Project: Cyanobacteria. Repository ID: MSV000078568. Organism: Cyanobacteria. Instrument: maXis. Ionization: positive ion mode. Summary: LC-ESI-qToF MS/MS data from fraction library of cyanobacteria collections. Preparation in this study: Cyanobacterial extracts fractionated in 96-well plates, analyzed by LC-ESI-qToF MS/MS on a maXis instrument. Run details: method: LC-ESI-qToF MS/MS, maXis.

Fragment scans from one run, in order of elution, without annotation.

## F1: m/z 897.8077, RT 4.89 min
Product m/z,INTENSITY
199.0649,7
211.0646,34
217.0705,8
225.0795,11
229.0741,47
243.0865,7
247.0831,22
307.1548,37
308.1580,14
313.1781,13
325.1654,56
326.1739,8
331.1835,23
343.1787,26
344.1854,9
383.1681,17
384.1765,7
385.1835,6
479.2682,31
480.2726,8
575.3618,8
576.3657,9
611.3822,100
612.3849,36
613.3991,8
614.3965,7
615.3489,7
617.3903,19

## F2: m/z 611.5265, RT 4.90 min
Product m/z,INTENSITY
145.0220,9
211.0615,74
217.0725,13
229.0727,59
230.0819,15
231.0894,13
246.0472,9
247.0840,48
248.0888,14
249.0812,10
307.1564,75
308.1621,11
309.2006,13
309.2652,9
325.1669,100
326.1703,9
331.1842,47
332.1881,12
343.1777,68
344.1758,18
361.1871,13
371.1675,9
383.1696,36
384.1750,13
409.1740,9
479.2637,35
606.4368,9
609.3383,9

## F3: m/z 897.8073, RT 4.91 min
Product m/z,INTENSITY
141.0688,9
195.0891,10
211.0660,53
217.0752,16
229.0737,58
230.0776,14
233.0642,9
235.0851,9
247.0806,35
248.1023,10
307.1544,31
307.2059,10
313.1680,12
325.1664,100
326.1709,46
332.1914,11
343.1758,52
345.1789,11
383.1789,16
477.6528,9
479.2635,33
575.3653,17
611.3800,94
612.2973,10
612.3796,32
612.4426,10
617.3995,14
893.4910,10

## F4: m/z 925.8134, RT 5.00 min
Product m/z,INTENSITY
175.0661,5
195.0947,5
217.0784,9
229.0794,12
277.1355,5
307.1457,4
312.0934,6
313.1694,15
325.1601,9
331.1813,14
332.1910,5
343.1811,5
353.1651,8
357.1478,7
501.2729,5
523.2512,5
565.9651,5
635.3777,6
639.3829,25
640.3836,5
678.0959,5
764.0156,5
789.9810,9
790.9791,6
921.6976,5
922.0095,100
923.0131,39
924.0153,7

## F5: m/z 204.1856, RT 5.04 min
Product m/z,INTENSITY
97.1017,32
115.9612,29
130.0430,30
138.0788,42
144.9985,29
146.9918,31
151.0046,31
155.0318,35
156.0767,31
160.1176,29
162.9721,64
162.9960,32
163.0849,40
163.9425,38
167.0426,40
169.0160,47
172.9503,29
174.1038,29
176.9723,31
178.1231,30
181.9896,32
185.1252,35
188.1066,100
189.1128,84
190.1160,32
193.9408,30
199.0595,35
202.1175,40

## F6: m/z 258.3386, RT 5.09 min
Product m/z,INTENSITY
101.9474,44
119.0828,43
133.9847,42
158.1219,51
178.9580,40
189.1651,49
199.1100,40
199.9955,45
200.0209,40
204.1351,44
218.1036,52
228.0870,57
229.1281,49
234.9664,44
237.9990,51
238.0420,54
247.8305,100
256.2607,47

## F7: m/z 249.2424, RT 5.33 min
Product m/z,INTENSITY
133.0648,60
149.0521,24
159.1118,29
161.0985,24
183.0353,27
189.1266,24
193.1227,100
215.0868,25
219.1037,38
224.0952,28
224.9630,24
233.1669,37
244.2842,26

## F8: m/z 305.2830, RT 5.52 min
Product m/z,INTENSITY
150.9721,10
161.0973,31
161.1281,10
173.0965,11
173.1301,12
174.9942,11
179.1024,15
184.9186,11
185.1324,13
189.1291,13
192.9490,11
203.1036,13
203.1434,9
213.1624,12
217.1563,35
219.1391,12
219.1727,35
220.1848,11
232.1885,10
233.1872,12
235.1701,16
249.1468,10
263.0269,10
263.2000,100
264.2050,19
274.9420,10
303.1591,20
303.2008,14

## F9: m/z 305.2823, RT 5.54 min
Product m/z,INTENSITY
72.9995,26
93.0692,26
141.1491,24
161.0965,29
175.0707,28
179.1060,61
189.1287,51
197.1121,22
203.1062,47
213.1352,21
213.1584,23
217.1586,90
219.1764,49
220.1811,21
233.0871,20
233.1813,21
235.1704,39
236.1817,22
241.0471,20
245.0554,20
245.9346,21
259.1733,20
261.0234,22
263.1994,100
264.2020,46
267.2101,21
285.2227,20
303.0967,21

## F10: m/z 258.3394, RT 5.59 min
Product m/z,INTENSITY
78.1120,41
101.0208,59
103.0712,57
119.8457,56
143.1086,49
218.9410,59
221.8806,70
224.8786,43
233.9142,43
240.2598,53
251.0856,47
256.2600,66
256.3027,100

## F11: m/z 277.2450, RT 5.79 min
Product m/z,INTENSITY
119.0844,19
128.0598,16
131.0937,22
144.1054,18
147.0997,18
149.0199,19
159.1144,25
165.1619,21
168.0903,18
173.1328,20
179.1026,31
180.1084,17
183.1160,31
191.1423,22
201.1252,30
206.1653,18
218.1643,17
219.1395,29
221.0780,24
221.1144,59
227.0263,20
235.1664,100
236.1721,17
257.1915,21
259.0626,20
260.9976,18
275.1117,22
275.2044,23

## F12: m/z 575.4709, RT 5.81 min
Product m/z,INTENSITY
102.0735,5
103.0590,5
150.0273,5
171.0859,6
179.1009,5
261.1679,4
277.1754,5
299.1608,100
300.1635,24
301.1666,7
317.1739,30
318.1690,11
324.8867,5
339.1874,4
366.1913,4
409.2699,5
420.0161,5
450.8014,4
469.1871,4

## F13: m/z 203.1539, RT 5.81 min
Product m/z,INTENSITY
103.0570,5
105.0733,8
107.0484,5
116.0613,6
121.0620,10
128.0603,10
129.0661,5
131.0491,17
132.0561,7
133.1002,16
138.9916,5
142.0757,7
144.9978,7
145.0650,19
146.0707,12
147.0754,9
158.1011,6
159.0822,6
161.0953,100
162.0970,9
163.9375,7
174.0661,6
176.0804,6
177.9788,7
179.1062,6
180.9807,5
187.0761,6
199.0669,6

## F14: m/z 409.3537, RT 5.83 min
Product m/z,INTENSITY
112.9861,14
125.0205,22
165.0850,13
183.0047,15
188.0544,14
195.1442,12
211.0941,100
212.0951,25
221.1559,19
249.1182,15
265.0410,14
295.0757,17
298.1224,13
310.9499,12
321.1739,13
323.1791,55
323.2350,15
325.1771,13
332.2376,14
350.1855,17
352.2702,13
352.2964,14
370.2769,13
371.1581,53
376.3557,17
391.2407,50
392.2509,21
407.1906,13

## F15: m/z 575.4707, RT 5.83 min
Product m/z,INTENSITY
149.0197,7
189.0435,4
259.1071,5
260.1460,6
260.1877,5
274.1240,5
281.9581,4
299.1611,100
300.1662,22
300.9880,6
301.1433,4
301.1710,5
302.0869,4
315.1610,5
317.1719,14
318.1761,6
318.2305,6
327.2077,4
370.1812,5
375.2100,5
397.0194,4
403.2251,9
442.8466,6
463.1072,5
473.1997,5
494.8347,4
507.1144,6
573.8267,5

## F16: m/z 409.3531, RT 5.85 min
Product m/z,INTENSITY
123.1111,18
133.1006,25
149.1021,19
195.0578,21
199.0805,21
208.0548,26
211.0924,100
218.0167,20
223.9925,20
231.2034,17
231.8999,17
244.1302,23
265.0342,19
324.1793,17
341.1575,20
343.2173,33
348.1324,18
349.0017,19
349.1802,27
363.1654,19
366.8609,17
370.2189,17
387.2401,19
388.2808,21
391.2439,25
406.2552,17
407.1808,21
407.2826,28

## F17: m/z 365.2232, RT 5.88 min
Product m/z,INTENSITY
100.9964,96
158.9651,86
166.0731,94
179.1350,78
203.0279,90
217.0393,73
219.9100,78
226.9416,73
243.0896,71
244.1021,88
281.1095,96
285.1309,78
290.9160,98
297.9088,75
302.9170,86
305.2037,86
318.2414,82
322.2263,84
363.1501,100

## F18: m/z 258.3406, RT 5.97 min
Product m/z,INTENSITY
129.0499,12
135.1171,14
151.1502,16
159.0906,10
176.0535,12
183.0340,12
187.0403,11
189.1664,21
192.1835,12
205.9761,11
206.1247,10
208.0692,18
215.9209,14
219.0875,13
219.9367,12
229.1655,14
234.0961,15
240.2644,11
242.2682,10
256.2127,18
256.2636,24
256.2987,100

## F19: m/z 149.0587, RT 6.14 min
Product m/z,INTENSITY
56.0829,13
71.9624,14
87.0956,17
89.9036,14
94.0351,15
105.9538,15
107.0831,17
116.9696,21
121.0278,100
122.0315,13
123.0294,18
123.9648,30
128.9549,18
132.0352,14
133.0822,19
135.1060,29
146.9810,14

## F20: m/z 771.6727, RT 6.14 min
Product m/z,INTENSITY
127.0390,39
205.0802,32
226.9566,30
232.0908,35
243.1193,43
301.1342,100
310.9283,45
327.9742,56
335.1196,33
349.0499,33
351.0940,32
366.9408,31
371.1728,66
449.1875,44
461.1599,35
475.2485,27
486.1340,27
496.0297,29
496.1892,27
508.8492,31
521.2641,29
566.2570,30
585.8242,38
598.8725,23
636.8915,39
725.0880,37
755.9341,29
767.5317,27

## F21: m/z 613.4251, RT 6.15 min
Product m/z,INTENSITY
301.1406,25
335.1248,100
336.1270,29
337.1315,4

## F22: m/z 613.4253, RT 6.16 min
Product m/z,INTENSITY
301.1402,26
302.1440,11
335.1248,100
336.1275,31
337.1301,6

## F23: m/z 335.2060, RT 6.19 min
Product m/z,INTENSITY
109.0649,12
149.0918,100
152.0812,12
166.0986,22
167.1081,11
177.1248,28
177.1588,11
185.1615,12
194.1271,25
195.0937,15
195.1360,12
199.0606,10
205.0909,11
209.1142,12
213.1226,11
235.1269,12
237.1474,13
251.1602,12
257.1721,12
263.1647,32
279.2340,10
286.2676,12
288.1359,12
319.2252,33
320.2327,11
333.2395,11
333.2701,12
333.3284,20

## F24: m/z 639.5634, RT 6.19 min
Product m/z,INTENSITY
153.0595,66
199.0746,75
217.1124,68
243.1143,68
255.1051,76
257.1019,92
263.1163,80
271.0186,66
287.1353,75
335.1194,66
341.2271,88
359.1564,76
359.2151,100
361.2071,73
362.9338,76
365.2006,68
370.2186,64
371.1573,68
371.2032,76
391.1796,64
418.8735,76
475.1138,100
520.8414,69
577.0667,69
599.7094,73
615.4151,71
637.3483,76
637.4638,73

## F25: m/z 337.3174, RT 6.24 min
Product m/z,INTENSITY
149.0939,100
150.0981,25
153.0548,10
173.0978,10
183.1386,15
194.1288,39
209.1240,13
210.1146,12
223.1335,32
235.0647,22
235.1282,51
236.1316,15
239.0894,16
242.1066,11
245.1025,12
249.1516,14
250.1926,10
258.0994,10
262.0421,11
263.1926,15
280.2421,14
303.3217,10
319.2250,26
320.2236,24
330.1973,10
335.1215,13
335.1841,15
335.2165,10

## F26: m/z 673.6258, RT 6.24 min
Product m/z,INTENSITY
149.0993,7
165.0869,9
173.0480,7
187.0697,7
213.0119,7
216.1134,7
245.1078,8
257.1154,7
259.0868,8
286.1797,8
297.1050,8
300.1622,7
315.1774,7
331.8338,8
335.2428,8
340.7672,8
341.1989,11
342.2198,6
347.8456,7
359.1709,7
359.2157,100
360.2169,19
362.1527,10
414.1780,7
469.2064,8
520.9814,6
530.1649,8
631.4079,7

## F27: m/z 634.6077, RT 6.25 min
Product m/z,INTENSITY
110.8908,24
149.0969,24
195.1101,25
199.0828,22
208.0227,31
216.1075,27
236.0635,23
247.2050,35
257.1093,59
275.1221,54
279.0574,23
291.2260,23
301.1385,24
317.1147,25
325.2009,32
335.1736,28
353.2017,38
358.8730,26
359.2145,100
429.1992,23
437.1887,23
451.1837,35
517.2499,33
518.2427,26
573.2812,26
617.4334,29
618.4280,38
619.4319,30

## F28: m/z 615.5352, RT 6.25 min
Product m/z,INTENSITY
235.1311,6
301.1407,100
302.1426,34
337.2344,39
338.2385,11

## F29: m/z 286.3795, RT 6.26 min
Product m/z,INTENSITY
119.0858,62
147.1181,53
160.1309,59
175.0379,42
182.0279,56
185.0527,55
209.0657,55
225.1855,35
243.2347,61
245.0755,46
251.1628,49
263.1221,83
268.2991,48
269.3040,59
284.1664,48
284.2903,71
284.3326,100

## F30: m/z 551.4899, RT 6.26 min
Product m/z,INTENSITY
128.0432,65
155.0647,46
199.0994,45
200.1003,64
203.1208,56
219.0750,64
229.1015,50
235.1255,45
240.1318,44
269.9510,55
270.3108,51
277.1754,46
287.1476,100
301.1346,56
331.1632,47
353.1954,45
407.1888,44
461.2097,60
465.2623,55
477.2969,54
525.2532,64

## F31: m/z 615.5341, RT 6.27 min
Product m/z,INTENSITY
93.0667,7
135.1189,6
177.1133,7
191.1030,6
235.1278,35
236.1406,8
241.1103,7
249.1390,6
253.9077,6
264.1075,8
276.1494,6
279.1602,6
297.0945,5
301.1414,100
302.1460,30
305.1947,7
321.2365,6
337.2331,34
338.2387,12
339.1964,5
339.2358,6
382.6728,6
417.1758,6
456.9800,6
542.7980,6
551.3669,5
603.4661,5
613.2631,6

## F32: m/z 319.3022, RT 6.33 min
Product m/z,INTENSITY
120.9102,51
128.9769,65
146.0145,50
147.1154,58
152.1345,49
155.1091,68
155.1264,62
163.0727,58
173.1366,50
176.0473,78
191.0119,55
232.0896,46
239.0871,45
254.0563,49
263.2249,47
265.1559,49
273.1807,65
279.1597,55
280.0481,51
295.8946,53
300.8996,81
303.2307,47
304.1948,53
316.3257,62
317.0938,60
317.1320,94
317.1468,63
317.2005,100

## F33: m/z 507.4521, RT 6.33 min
Product m/z,INTENSITY
98.9723,82
119.0834,56
139.0726,56
147.0213,79
173.0371,67
181.0489,89
183.0762,55
205.0166,58
217.0851,67
227.1384,67
245.0782,86
254.1419,79
256.9285,80
318.0304,61
327.6880,97
335.1872,61
359.2190,68
360.2191,56
371.1940,68
372.2145,59
418.2244,55
419.1854,68
422.2209,100
428.1350,55
428.8765,62
435.2340,55
505.3156,67
505.8167,58

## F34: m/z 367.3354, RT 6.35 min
Product m/z,INTENSITY
166.0926,5
176.1158,5
177.1250,13
178.1242,4
195.1352,10
207.0981,100
208.1028,10
318.9392,4
319.2247,21
320.2245,10
321.2354,10
327.2015,5

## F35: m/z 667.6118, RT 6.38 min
Product m/z,INTENSITY
139.1121,13
185.0453,15
199.0619,18
211.0633,59
212.0754,16
223.0296,13
229.0721,70
243.0882,18
247.0841,37
275.1073,13
335.1885,73
336.1917,31
353.1997,100
354.2024,20
357.1953,17
359.2170,24
361.1957,12
371.2067,45
372.2140,21
373.2094,18
383.1732,23
384.1651,16
396.8331,15
477.3293,12
507.3011,46
534.2199,12
537.2830,14
579.2730,12

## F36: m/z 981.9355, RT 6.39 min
Product m/z,INTENSITY
211.0627,70
212.0634,8
217.0774,12
225.0780,7
229.0737,40
235.0847,11
243.0873,10
247.0836,15
259.0802,8
335.1900,52
336.1934,10
341.2064,21
353.1984,61
354.1980,11
359.2155,66
361.1906,8
371.1773,8
371.2097,27
372.2148,8
383.1758,18
507.2969,25
508.3004,13
650.4370,8
667.4451,100
668.4465,37
669.4485,13
670.4531,10
673.4653,25

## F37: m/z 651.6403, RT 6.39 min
Product m/z,INTENSITY
177.1247,10
337.2346,100
338.2388,25

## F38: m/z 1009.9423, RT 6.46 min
Product m/z,INTENSITY
163.0719,10
189.0797,11
217.0790,25
219.0854,11
229.0811,19
230.0830,16
235.1423,10
245.0708,14
257.0836,11
341.2047,39
342.2148,14
359.2161,25
360.2154,10
361.2304,10
381.1947,24
382.2034,14
383.1982,10
399.2305,11
451.1720,10
525.2924,10
565.3059,11
690.4626,10
695.3118,12
695.4445,100
696.4462,31
697.4509,20
943.9930,11
1007.4978,12

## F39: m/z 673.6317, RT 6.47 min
Product m/z,INTENSITY
159.0331,4
217.0807,9
218.0791,4
229.0798,54
230.0830,10
337.2347,5
341.2060,11
359.2163,100
360.2184,16

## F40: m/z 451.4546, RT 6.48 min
Product m/z,INTENSITY
93.0726,22
111.0828,23
123.0811,19
135.1134,29
141.1282,22
149.1322,19
156.1087,20
163.1109,24
175.1473,20
183.1404,32
198.1641,19
211.0641,20
221.1905,29
251.2304,24
257.2260,19
263.2315,36
275.2020,25
276.2082,18
279.2299,23
281.2452,19
293.2112,47
294.2216,18
307.2622,38
321.2379,42
415.3185,77
433.3282,100
434.3353,73
435.3452,46

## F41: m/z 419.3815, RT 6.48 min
Product m/z,INTENSITY
112.0539,70
117.0955,45
147.0809,40
159.1166,39
178.1040,47
183.1372,92
187.2044,40
200.1355,48
207.0989,76
211.0283,39
217.0752,42
221.1165,49
229.0758,86
229.0999,40
230.0768,46
293.1384,59
335.1882,58
337.2404,100
338.2858,41
339.2418,55
341.2165,42
344.2263,37
354.1922,38
359.2195,53
385.3141,37
390.2595,41
399.3139,42
417.1516,42

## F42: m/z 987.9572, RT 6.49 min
Product m/z,INTENSITY
217.0794,24
229.0798,27
230.0845,6
335.1928,4
336.1902,4
337.1981,4
341.2046,41
342.2129,7
353.1977,5
357.1920,7
359.2159,100
360.2163,14
361.2215,6
513.3014,4
669.4373,5
673.4606,57
674.4608,18
675.4666,6

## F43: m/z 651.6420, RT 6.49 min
Product m/z,INTENSITY
207.0986,55
208.1021,8
337.2346,100
338.2375,21

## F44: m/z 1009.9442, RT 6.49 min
Product m/z,INTENSITY
175.0367,8
191.0742,9
217.0795,16
218.0863,8
229.0791,20
230.0799,7
244.1059,8
248.0862,8
261.1164,9
265.1578,8
269.0769,8
271.7964,8
307.9218,8
319.2172,8
329.1722,8
341.2058,22
342.2157,14
357.2060,10
359.2176,16
360.2084,8
381.1999,44
406.1548,13
436.1914,8
691.3350,14
693.3361,9
695.4432,100
696.4498,39
700.3595,10

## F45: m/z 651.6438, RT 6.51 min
Product m/z,INTENSITY
75.9279,7
141.0903,9
151.0728,9
171.1201,8
205.9396,9
207.0983,86
208.1035,14
268.0723,8
280.1365,9
311.2164,9
335.1883,16
337.2338,100
338.2397,24
339.2351,14
341.2067,27
341.2447,7
351.9896,8
353.1970,7
359.2105,9
370.2072,11
371.2112,7
384.8257,7
405.0924,7
509.2992,8
572.9905,8
641.1356,8
649.4139,8
649.4540,23

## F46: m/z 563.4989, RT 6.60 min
Product m/z,INTENSITY
181.0512,4
226.9499,6
293.1712,100
294.1748,21
295.1773,10
362.2601,4

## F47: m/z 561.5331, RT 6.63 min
Product m/z,INTENSITY
128.9539,4
288.9255,5
293.1709,100
293.3593,5
294.1760,14
387.1842,5
449.1797,5
541.2850,4

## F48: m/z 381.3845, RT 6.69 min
Product m/z,INTENSITY
136.1105,30
165.0883,11
175.0632,11
201.0490,11
213.1023,29
219.9731,9
221.1203,11
251.1125,12
252.9147,14
255.1512,42
256.1494,20
267.0832,11
289.9470,11
297.1978,9
298.1952,16
301.1382,12
314.9422,10
315.8858,11
321.1741,9
321.9128,11
323.6575,10
335.0730,9
339.1542,9
339.2385,31
340.2434,9
345.3871,11
379.1616,10
379.2087,100

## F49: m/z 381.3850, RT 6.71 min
Product m/z,INTENSITY
94.0623,21
150.0231,20
176.1470,19
185.0815,25
199.0393,19
213.1015,61
214.1056,40
220.9067,17
239.0892,20
243.0999,19
243.8699,21
251.0793,23
255.1482,100
256.1532,15
294.0206,17
297.1955,30
301.0780,19
301.1345,15
302.1456,18
339.2398,92
340.2458,71
341.2139,18
343.2158,18
354.7433,19
360.9810,15
373.8773,15
379.2064,26
379.3263,23

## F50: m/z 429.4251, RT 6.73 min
Product m/z,INTENSITY
93.0680,67
128.9537,63
135.1227,63
145.0271,67
158.9586,81
218.9205,53
220.0939,74
226.9482,100
243.0345,51
289.2762,96
311.2798,54
344.9283,64
375.8034,54
377.2282,71
378.1100,66
381.2547,76
387.1722,54
407.2303,50
413.2277,59
423.6976,60

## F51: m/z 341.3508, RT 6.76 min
Product m/z,INTENSITY
177.9633,96
195.1225,74
208.1101,83
240.1024,81
281.1401,79
289.1408,75
293.2497,100
295.1987,75
299.1713,70
301.0708,83
301.1469,75
302.1405,55
332.1540,68
